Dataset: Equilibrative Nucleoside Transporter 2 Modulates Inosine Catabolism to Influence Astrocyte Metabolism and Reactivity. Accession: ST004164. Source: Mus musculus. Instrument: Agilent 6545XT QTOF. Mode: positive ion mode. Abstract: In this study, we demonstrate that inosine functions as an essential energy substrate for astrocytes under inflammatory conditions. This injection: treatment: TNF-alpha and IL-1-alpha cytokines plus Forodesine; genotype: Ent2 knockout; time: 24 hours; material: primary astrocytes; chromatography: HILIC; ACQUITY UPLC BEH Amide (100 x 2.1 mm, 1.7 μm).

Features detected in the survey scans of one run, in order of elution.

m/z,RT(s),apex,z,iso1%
124.076,832,5.2e2,-,-
146.926,832,2.7e2,-,-
137.097,833,4.2e2,-,-
112.076,833,2.9e2,-,-
184.180,833,2.9e2,-,-
123.117,833,2.8e2,-,-
265.003,835,2.7e2,-,-
85.065,835,3.7e2,-,-
94.065,835,3.1e2,-,-
181.123,836,3.2e2,-,-
222.113,837,4.0e2,-,-
82.065,838,2.8e2,-,-
109.065,838,4.3e2,-,-
356.855,838,3.4e2,-,-
155.070,841,2.5e2,-,-
74.096,841,8.5e2,-,-
141.091,841,3.7e2,-,-
107.086,841,2.9e2,-,-
274.910,842,3.4e2,-,-
119.086,842,3.2e2,-,-
118.122,843,3.4e2,-,-
146.926,843,3.7e2,-,-
93.070,843,3.2e2,-,-
184.180,844,3.5e2,-,-
109.064,844,4.0e2,-,-
253.228,844,2.8e2,-,-
77.038,845,3.6e2,-,-
129.102,846,9.4e2,-,-
137.097,847,3.0e2,-,-
156.139,848,3.8e2,-,-
153.138,850,4.0e2,-,-
91.054,850,3.3e2,-,-
222.112,852,3.8e2,-,-
104.071,853,3.4e2,-,-
162.899,855,4.2e2,-,-
183.102,856,2.8e2,-,-
427.376,859,3.9e2,-,-
110.071,859,2.8e2,-,-
485.429,861,2.6e2,-,-
288.289,862,3.2e2,-,-
139.095,864,3.3e2,-,-
122.096,864,2.9e2,-,-
110.096,864,3.6e2,-,-
158.997,865,2.8e2,-,-
184.180,866,3.2e2,-,-
263.145,867,3.0e2,-,-
427.376,867,3.0e2,-,-
118.122,867,2.8e2,-,-
109.100,868,2.9e2,-,-
142.035,868,2.9e2,-,-
82.914,869,3.6e2,-,-
104.107,870,1.3e3,-,-
139.075,870,3.2e2,-,-
393.285,872,3.4e2,-,-
263.145,874,4.9e2,-,-
125.025,875,2.9e2,-,-
122.096,876,3.8e2,-,-
162.899,877,4.1e2,-,-
115.076,878,4.9e2,-,-
158.996,878,3.0e2,-,-
241.002,879,3.7e2,-,-
153.091,879,3.3e2,-,-
288.289,879,3.1e2,-,-
109.101,880,4.2e2,-,-
152.070,880,4.0e2,-,-
251.982,880,4.3e2,-,-
117.110,881,3.4e2,-,-
122.096,881,3.3e2,-,-
91.054,881,4.2e2,-,-
146.926,881,4.1e2,-,-
139.094,881,3.4e2,-,-
388.803,881,2.8e2,-,-
142.035,882,3.8e2,-,-
169.086,882,4.0e2,-,-
142.123,883,3.2e2,-,-
195.138,883,2.6e2,-,-
93.070,884,3.2e2,-,-
139.050,884,3.0e2,-,-
139.094,885,3.0e2,-,-
124.076,885,4.6e2,-,-
153.091,885,3.5e2,-,-
288.289,885,3.3e2,-,-
82.914,885,3.3e2,-,-
184.180,886,3.2e2,-,-
322.830,886,2.6e2,-,-
112.095,888,4.4e2,-,-
198.196,888,3.2e2,-,-
388.803,888,2.9e2,-,-
79.054,889,3.7e2,-,-
139.050,889,2.6e2,-,-
288.289,890,3.0e2,-,-
125.025,890,3.6e2,-,-
91.054,890,2.8e2,-,-
251.982,891,2.6e2,-,-
77.038,891,3.2e2,-,-
183.102,891,3.0e2,-,-
104.071,893,2.8e2,-,-
109.064,893,3.1e2,-,-
399.347,894,3.2e2,-,-
195.138,895,2.9e2,-,-
